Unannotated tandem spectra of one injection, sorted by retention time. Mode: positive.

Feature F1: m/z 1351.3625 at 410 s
> 25 %: [221.0845 / 429.0856 / 281.0498 / 355.0713 / 356.0676 / 295.1017 / 357.0646 / 282.0513 / 222.0818 / 369.1165 / 431.0797]
5–25 %: [341.0201 / 504.1121 / 416.0436 / 430.0929 / 415.0367 / 505.1033 / 503.0982 / 207.0345 / 147.0699 / 751.9576 / 342.0109 / 223.0810 / 370.1231 / 130.8321 / 578.1151 / 296.1057 / 359.0641 / 968.5557 / 283.0435 / 73.0482 / 737.1626 / 326.9737]
≤ 5 %: [296.1289 / 305.2906 / 492.0552]

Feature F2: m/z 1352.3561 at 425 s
> 25 %: [1352.3661]
5–25 %: [148.0661 / 432.0872 / 856.2396 / 223.0740 / 431.0938 / 429.0784 / 691.4205 / 282.0614 / 355.0717 / 504.1112]
≤ 5 %: [375.3445 / 1007.8389 / 1309.1550 / 505.0917]

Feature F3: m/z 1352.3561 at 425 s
> 25 %: [1352.3693 / 221.0834 / 208.0256]
5–25 %: [429.0793 / 356.0641 / 355.0656 / 431.0758 / 1337.3088 / 357.0726 / 503.1024 / 73.0479 / 282.0508 / 281.0482 / 1154.9346 / 505.1260 / 579.1211 / 342.0167 / 223.0842 / 577.1446 / 504.1095 / 371.7497 / 359.3741 / 369.1210 / 727.3599 / 417.0323 / 501.3667]
≤ 5 %: [1346.3506 / 1099.2762 / 416.0293 / 151.0375 / 295.1024]

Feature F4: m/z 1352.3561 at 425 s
> 25 %: [355.0674 / 221.0830 / 281.0528 / 295.1006 / 429.0861 / 430.0883 / 282.0514 / 356.0674 / 223.0796 / 431.0930 / 371.1175 / 357.0659 / 503.0999]
5–25 %: [284.0494 / 504.1045 / 369.1155 / 505.1031 / 341.0244 / 207.0307 / 147.0671 / 149.0443 / 297.0991 / 343.0261 / 283.0435 / 296.1005 / 149.0660 / 358.0686 / 208.0323 / 432.0939 / 370.1228 / 416.0245 / 433.0854 / 74.0547 / 454.3883 / 342.0223 / 73.0450]

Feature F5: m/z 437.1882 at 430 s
> 25 %: [437.1918]
5–25 %: [239.1444]
≤ 5 %: [421.3503]

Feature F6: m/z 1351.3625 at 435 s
> 25 %: [221.0842 / 355.0721 / 281.0494 / 429.0882 / 503.1036 / 430.0892 / 222.0840 / 147.0659 / 431.0869 / 283.0500 / 207.0324 / 295.1051]
5–25 %: [357.0645 / 356.0709 / 369.1174 / 432.0839 / 577.1183 / 415.0337 / 73.0471 / 223.0841 / 297.1016 / 371.1173 / 282.0537 / 489.0552 / 149.0427 / 341.0240 / 505.1085 / 296.1074 / 148.0631 / 432.1101 / 160.8631 / 504.1166 / 1183.5571 / 491.0514 / 284.0466 / 506.1161]

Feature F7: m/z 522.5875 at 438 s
> 25 %: [281.9544 / 223.0580 / 284.0392 / 309.0723 / 383.1620]

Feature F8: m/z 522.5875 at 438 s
> 25 %: [315.2862 / 282.2820 / 117.9577 / 300.3026 / 458.1291 / 316.0226]
5–25 %: [476.3453 / 520.4899 / 285.2872 / 441.8065 / 223.0675]

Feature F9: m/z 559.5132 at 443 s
> 25 %: [559.5136]
5–25 %: [543.4006]
≤ 5 %: [556.2508 / 556.9442]

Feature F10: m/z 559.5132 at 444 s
> 25 %: [559.5144]
5–25 %: [147.0653 / 193.0823]
≤ 5 %: [281.2835 / 475.0226 / 517.3015 / 475.0021 / 282.2763 / 557.5482 / 556.2916]

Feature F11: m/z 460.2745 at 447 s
> 25 %: [119.0827 / 415.2062 / 416.2043]
5–25 %: [417.2051 / 120.0860 / 445.3086 / 239.1435 / 281.1311 / 279.1244 / 445.7884 / 415.4757]

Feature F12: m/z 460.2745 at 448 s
> 25 %: [119.0843 / 135.0784]
5–25 %: [70.0633 / 97.0254 / 129.0517 / 415.2331 / 416.2184 / 285.2719 / 89.0557 / 85.0281 / 86.0943 / 123.1113 / 136.0779 / 147.0603 / 376.2542 / 253.1547 / 281.1369]

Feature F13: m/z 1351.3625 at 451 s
> 25 %: [429.0896 / 1351.3701 / 221.0798 / 431.0844 / 221.0924 / 296.0998 / 295.1002 / 430.0871]
5–25 %: [357.0649 / 1332.9894 / 222.0874 / 281.0508 / 282.0439 / 577.1195 / 503.0943 / 415.0447 / 1344.5424 / 1335.3533 / 372.0960 / 355.0660 / 505.1024 / 369.1182 / 356.0754 / 503.1379 / 1334.3174 / 802.1695 / 519.1557 / 1319.3481 / 1340.7916 / 504.1159 / 686.4413 / 652.1474 / 1334.3556]
≤ 5 %: [432.0822 / 1338.3495]

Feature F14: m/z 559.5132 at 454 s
> 25 %: [559.5154]
5–25 %: [545.3387 / 99.1189]
≤ 5 %: [144.0850 / 503.3660 / 113.1393 / 519.9463]

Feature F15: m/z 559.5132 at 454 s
> 25 %: [559.5151]
5–25 %: [207.1383 / 475.0117]
≤ 5 %: [426.4253 / 111.0485]

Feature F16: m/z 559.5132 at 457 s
> 25 %: [559.5128]
5–25 %: [237.1139]
≤ 5 %: [498.8172 / 556.1655]

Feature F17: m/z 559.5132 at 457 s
> 25 %: [559.5105]
5–25 %: [59.0499 / 247.1233 / 195.1428]
≤ 5 %: [511.3482 / 261.2237 / 475.0325 / 139.1136 / 470.3613]

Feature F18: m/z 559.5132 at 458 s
> 25 %: [559.5196 / 59.0477 / 118.9707 / 281.2911 / 282.2985 / 282.2698]
5–25 %: [438.3302 / 206.0928 / 185.1405 / 279.2802 / 267.2773 / 337.2063]

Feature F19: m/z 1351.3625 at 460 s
> 25 %: [355.0703 / 221.0854 / 356.0680 / 281.0493 / 429.0905 / 295.1020 / 147.0636 / 430.0885 / 296.1056 / 503.1016 / 73.0481 / 282.0547 / 357.0664 / 222.0841 / 431.0931 / 297.1012 / 369.1210]
5–25 %: [341.0139 / 207.0331 / 283.0463 / 504.1102 / 342.0095 / 577.1143 / 343.0135 / 370.1176 / 433.0720 / 282.0793 / 223.0798 / 876.2863 / 505.0981 / 358.0613 / 162.9647 / 341.0675 / 851.5616 / 111.1204 / 578.1155]

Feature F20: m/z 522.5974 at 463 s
> 25 %: [522.5945]
5–25 %: [482.8111 / 307.2210]
≤ 5 %: [440.7964 / 355.2878 / 149.0606 / 223.0728 / 441.8120]

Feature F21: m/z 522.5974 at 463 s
> 25 %: [522.5944]
5–25 %: [298.3425 / 57.0697 / 292.2918 / 476.2586 / 270.3114 / 330.9598 / 363.2436 / 115.0780 / 258.2750 / 95.0841 / 162.0888 / 85.1042 / 303.2336]
≤ 5 %: [277.1407 / 328.9807 / 313.2806 / 268.2620 / 197.0760 / 484.4938 / 160.0854 / 282.2846]

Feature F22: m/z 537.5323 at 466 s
> 25 %: [299.3069 / 537.5281 / 282.2818 / 281.2943]
5–25 %: [300.3085 / 283.2839 / 64.9784 / 283.0498 / 151.1445 / 282.9567]
≤ 5 %: [327.3343 / 284.2961]

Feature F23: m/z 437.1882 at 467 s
> 25 %: [437.1937]
5–25 %: [127.1131]
≤ 5 %: [421.3422 / 377.3169 / 434.4948]

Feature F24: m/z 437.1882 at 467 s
> 25 %: [437.1943]
5–25 %: [365.8060 / 177.1100 / 213.1068 / 88.0228 / 239.1572 / 64.9774]
≤ 5 %: [317.9708 / 117.9590 / 170.9644 / 422.4217 / 331.0670 / 393.9059]

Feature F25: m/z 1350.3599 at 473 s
> 25 %: [1350.3638]
5–25 %: [356.0699 / 429.0933 / 1341.0437 / 355.0802 / 281.0574 / 341.0173 / 503.1107 / 799.1582 / 221.0904 / 430.1019 / 369.1283 / 207.0338 / 1335.3462 / 1333.3253 / 370.1186 / 95.0643 / 504.1026]
≤ 5 %: [753.3073 / 282.0426 / 1136.7699 / 873.2003 / 222.0872 / 1342.4821 / 1272.0546 / 282.0854 / 682.5548 / 1334.3292 / 577.1317 / 176.9344 / 505.0908]

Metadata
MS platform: 6545 Quadrupole Time-of-Flight (Agilent)
Preparation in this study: Fungi grown on solid agar plates, extracted with EtOAc, analysed by LC-MS on an Agilent 6545 Q-TOF in positive mode.
This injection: run type: medium control
Project: CMB-F115 Scopulariopsis Lipodepsipeptides
